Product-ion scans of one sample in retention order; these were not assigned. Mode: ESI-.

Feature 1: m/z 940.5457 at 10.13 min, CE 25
112.9838  100; 180.9712  7

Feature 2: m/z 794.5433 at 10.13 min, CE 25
281.2465  100; 744.5501  47; 255.2312  32; 480.3076  7;
303.2318  5

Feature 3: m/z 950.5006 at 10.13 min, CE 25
146.9366  100; 190.9264  50; 102.9470  36; 106.9414  4;
465.1947  4; 224.2653  3; 208.0397  3

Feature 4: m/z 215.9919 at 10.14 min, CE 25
215.9913  100; 144.0072  2

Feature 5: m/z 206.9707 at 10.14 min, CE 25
162.9809  100; 206.9707  46; 118.9913  15; 161.0432  3;
121.0274  2

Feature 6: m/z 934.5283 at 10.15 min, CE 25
174.9542  100; 146.9591  35; 118.9646  5; 168.0367  3;
280.0476  2

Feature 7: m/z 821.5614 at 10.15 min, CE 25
301.5593  100; 490.7300  45; 744.5526  44; 411.0141  44;
180.7519  42; 249.3851  42; 79.5447  39; 84.3073  36

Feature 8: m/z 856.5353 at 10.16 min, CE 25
303.2308  100; 304.2342  91; 283.2622  46; 796.5731  43;
96.9583  43; 284.2656  38; 795.5703  32; 305.2375  16;
259.2416  10; 509.3418  8; 168.0404  7; 508.3386  6;
260.2451  6; 285.2685  6; 224.0673  5; 794.5635  3;
510.3468  2

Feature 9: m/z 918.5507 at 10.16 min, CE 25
158.9764  100; 130.9816  42; 110.9343  10; 490.9589  8;
126.9039  8; 115.9187  8; 451.1045  8; 359.9467  8;
168.0448  7; 768.3565  7

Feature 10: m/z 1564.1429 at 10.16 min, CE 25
281.2465  100; 744.5505  81; 255.2310  33; 480.3068  6;
745.5561  4; 804.5665  4; 82.7269  3; 282.2490  2

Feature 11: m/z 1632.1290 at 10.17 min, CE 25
112.9836  100; 281.2447  16; 744.5437  14; 144.8913  12;
632.4915  10; 230.8373  10; 1127.6722  10; 480.5193  9;
446.5488  9; 219.6732  9; 135.8948  9; 121.3778  8;
140.1802  8; 524.7964  8; 192.5070  8; 93.6180  8;
97.4756  8

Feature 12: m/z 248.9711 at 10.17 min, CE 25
248.9713  100; 112.9837  2; 229.7767  1; 127.0723  1

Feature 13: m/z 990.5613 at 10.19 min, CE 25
112.9838  100; 180.9702  10; 110.9319  5; 944.7120  5;
828.2913  4; 814.3032  4; 159.9289  4

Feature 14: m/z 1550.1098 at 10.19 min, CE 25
301.5403  100; 790.5336  71; 327.2302  62; 283.2666  20;
283.2365  19; 193.4013  14; 79.3751  13; 326.5031  13;
371.3759  13; 126.0864  13; 140.1919  13; 98.2685  13;
110.1788  12; 98.6345  12

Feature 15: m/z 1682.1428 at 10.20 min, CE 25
112.9838  100; 301.5370  13; 303.2307  10; 281.2467  8;
744.5499  6; 794.5618  6; 283.2622  3; 792.1774  3;
509.8232  2; 110.9333  2; 255.2303  2; 922.4847  2;
1557.6976  2; 147.1278  2; 127.1889  2; 135.3003  2;
252.1161  2; 624.3929  2; 1329.1548  2

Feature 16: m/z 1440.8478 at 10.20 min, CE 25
306.0819  100; 1116.5170  52; 600.7902  50; 439.4944  48;
254.0312  47; 142.0496  43; 113.9888  41

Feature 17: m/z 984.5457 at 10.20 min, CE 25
174.9541  100; 146.9590  41; 229.9000  10; 243.8753  5;
367.4487  5; 104.8525  5; 374.9087  5

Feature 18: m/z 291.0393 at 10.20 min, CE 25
291.0392  100; 190.3981  3; 232.7311  3; 198.4637  3

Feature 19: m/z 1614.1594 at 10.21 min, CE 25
281.2466  100; 303.2308  96; 744.5511  82; 794.5667  78;
283.2622  37; 255.2313  33; 508.3390  9; 745.5561  7;
480.3060  7; 795.5645  6; 259.2420  6; 168.0407  5;
282.2511  5; 804.5684  4; 854.5832  3; 304.2334  3;
82.7275  3; 88.2847  3; 224.0674  2

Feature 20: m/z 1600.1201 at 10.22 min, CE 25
327.2295  100; 790.5314  98; 283.2667  65; 480.3086  23;
498.5310  14; 411.3720  13; 334.5939  13; 444.3510  13;
131.3421  12; 207.2531  12; 122.4103  12; 371.8326  11;
88.4862  10; 258.1087  10

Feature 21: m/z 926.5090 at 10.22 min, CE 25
790.5330  100; 327.2301  62; 112.9838  60; 283.2641  21;
480.3083  16; 789.5708  12; 283.2348  11; 388.0820  11

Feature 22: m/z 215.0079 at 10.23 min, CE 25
215.0078  100; 215.0564  1; 215.0468  1

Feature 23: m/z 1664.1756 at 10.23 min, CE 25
303.2304  100; 794.5618  58; 283.2628  31; 301.5436  26;
508.3357  12; 1307.1740  8; 912.0115  8; 131.9426  7;
108.1627  7; 105.8587  6; 751.2114  6; 87.6541  6

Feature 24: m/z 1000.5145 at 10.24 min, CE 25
146.9367  100; 190.9268  53; 102.9470  30; 228.9265  13;
88.8684  9; 455.0320  7; 176.1626  7

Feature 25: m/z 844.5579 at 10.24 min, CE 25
303.2308  100; 794.5666  43; 283.2625  36; 508.3375  7;
259.2405  5; 168.0409  4; 401.4875  3; 692.8211  2;
212.8446  2; 83.8694  2; 115.1496  2

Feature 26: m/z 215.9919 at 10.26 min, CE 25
215.9914  100; 144.0069  3

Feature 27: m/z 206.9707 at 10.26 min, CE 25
162.9809  100; 206.9708  44; 118.9911  15; 164.8936  3;
121.0274  3; 161.0439  3

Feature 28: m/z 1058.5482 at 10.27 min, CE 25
112.9839  100; 180.9713  11; 248.9588  8; 174.9386  3

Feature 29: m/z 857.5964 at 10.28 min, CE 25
304.2340  100; 303.2305  81; 797.5748  56; 305.2364  46;
283.2619  38; 284.2639  32; 796.5732  28; 285.2687  14;
96.9583  13; 510.3425  8; 306.2399  8; 795.5627  7;
168.0428  7; 260.2445  6; 145.0078  5; 259.2416  5;
830.9954  5; 153.9950  5; 110.9346  4

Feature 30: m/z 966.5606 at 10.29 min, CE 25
112.9838  100; 180.9709  6; 267.7004  4; 759.4562  4;
112.9006  4; 266.1652  4; 714.0609  4

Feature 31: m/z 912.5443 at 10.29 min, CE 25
102.9549  100; 126.9033  50; 895.2358  14; 168.0365  12;
144.8896  10

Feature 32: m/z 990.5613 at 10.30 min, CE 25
112.9838  100; 180.9710  7; 982.0211  3; 303.2322  2

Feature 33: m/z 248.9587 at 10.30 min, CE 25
112.9838  100; 180.9106  16

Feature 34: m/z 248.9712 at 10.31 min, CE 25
248.9713  100; 112.9838  71; 180.9101  10

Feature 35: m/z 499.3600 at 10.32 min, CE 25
125.0954  100; 255.2309  86; 261.1328  47; 243.1232  42;
187.0949  40; 499.3606  36; 203.8299  11; 182.9296  10;
226.9644  10; 294.8841  9; 443.3446  8

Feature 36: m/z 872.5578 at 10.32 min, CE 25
112.9838  100; 546.2147  3; 179.1765  3; 646.8177  3;
287.7177  3; 178.0009  3; 153.0614  3; 79.0482  3

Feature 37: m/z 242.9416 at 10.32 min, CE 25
174.9541  100; 146.9592  27

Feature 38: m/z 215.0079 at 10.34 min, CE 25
215.0078  100; 214.9588  1; 215.0563  1; 214.9686  1

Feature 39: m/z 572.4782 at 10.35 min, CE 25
226.8647  100; 167.1065  28; 211.2049  28; 321.2099  26;
177.8715  26; 167.0407  26; 125.9226  25; 107.9924  25;
270.0624  24; 123.0882  22

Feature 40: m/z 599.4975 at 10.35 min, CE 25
229.4097  100; 301.5585  97; 190.9267  94; 229.3874  68;
75.8122  62; 198.0632  61; 167.4183  58; 174.3518  56

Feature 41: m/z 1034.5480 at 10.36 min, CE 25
112.9838  100; 180.9707  11; 248.9584  7; 248.8977  4;
806.7723  2; 136.9075  2; 467.7969  2; 964.8731  2;
248.2237  2; 144.9014  2; 111.0388  2

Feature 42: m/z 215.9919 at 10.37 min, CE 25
215.9913  100; 144.0071  2

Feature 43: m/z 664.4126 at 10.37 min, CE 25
126.9031  100

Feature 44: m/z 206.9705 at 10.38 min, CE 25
162.9808  100; 206.9707  47; 118.9911  14; 121.0276  3;
161.0434  3; 164.8936  3

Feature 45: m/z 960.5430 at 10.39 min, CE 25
174.9541  100; 146.9592  29; 118.9648  5; 104.9522  3;
168.0321  2; 170.9838  2

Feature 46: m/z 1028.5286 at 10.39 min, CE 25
174.9539  100; 146.9590  13; 242.9405  9; 454.2861  4;
944.0201  3; 247.8206  3; 791.7437  3; 630.2987  3

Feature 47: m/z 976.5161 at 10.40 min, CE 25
146.9366  100; 190.9266  43; 102.9469  38; 159.8275  5;
832.2570  5; 259.9061  5; 190.0113  5; 110.9247  4

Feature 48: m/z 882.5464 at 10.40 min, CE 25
96.9583  100; 79.9557  4; 139.0456  2; 110.9406  2

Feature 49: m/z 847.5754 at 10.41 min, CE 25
535.8049  100; 468.7316  96; 103.8903  93; 503.7014  88;
366.4421  86

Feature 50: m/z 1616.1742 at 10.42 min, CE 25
279.2309  100; 770.5658  78; 283.2622  33; 508.3370  6;
830.5869  3; 771.5732  3; 85.6175  3

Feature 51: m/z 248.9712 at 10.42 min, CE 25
248.9712  100; 112.9838  8; 180.9107  1; 144.8882  1

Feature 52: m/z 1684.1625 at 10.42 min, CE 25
112.9838  100; 279.2307  18; 770.5660  11; 283.2625  7

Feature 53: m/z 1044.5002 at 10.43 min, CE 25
146.9365  100; 190.9264  82; 102.9468  46; 785.6025  13

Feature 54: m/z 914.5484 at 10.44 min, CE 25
128.9575  100; 279.2303  73; 126.9030  66; 770.5683  34;
283.2629  23; 110.9255  20; 607.1793  18; 229.7730  18;
87.0289  16; 181.8849  14; 855.2696  14; 580.6638  14;
151.1591  14; 619.4166  14; 186.9860  13

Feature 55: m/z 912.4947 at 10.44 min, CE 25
126.9031  100; 279.2301  15; 292.7391  5; 311.0295  5;
250.9663  5; 522.6453  4

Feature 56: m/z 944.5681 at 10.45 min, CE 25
158.9765  100; 130.9817  40; 115.9191  12; 720.6725  9;
419.3582  8; 137.0324  7; 144.8831  7

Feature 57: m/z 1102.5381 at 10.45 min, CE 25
112.9838  100; 248.9582  28; 180.9711  16; 248.8982  9;
110.9369  6; 180.8980  5; 168.0499  5; 694.7361  5;
276.2351  5; 283.1385  5; 185.0292  5

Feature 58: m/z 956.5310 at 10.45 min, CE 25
102.9550  100; 112.9835  17; 110.9247  9; 229.4807  7

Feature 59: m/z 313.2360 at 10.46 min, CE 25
313.2361  100; 75.0070  35; 255.2305  13; 294.2594  5;
201.1103  4; 144.8789  4; 89.9907  4

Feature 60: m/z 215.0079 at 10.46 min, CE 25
215.0078  100; 214.9584  1

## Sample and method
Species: Mus musculus
Mass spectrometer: Thermo Q Exactive Plus Orbitrap
Preparation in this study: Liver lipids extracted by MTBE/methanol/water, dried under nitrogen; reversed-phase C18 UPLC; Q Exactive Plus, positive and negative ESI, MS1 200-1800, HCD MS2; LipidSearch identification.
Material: liver
Genotype: LBP overexpression knock-in (LBP KI/KI)
Method: negative mode, reversed phase C18
Treatment: high-fat diet
Time: 16 weeks
Study: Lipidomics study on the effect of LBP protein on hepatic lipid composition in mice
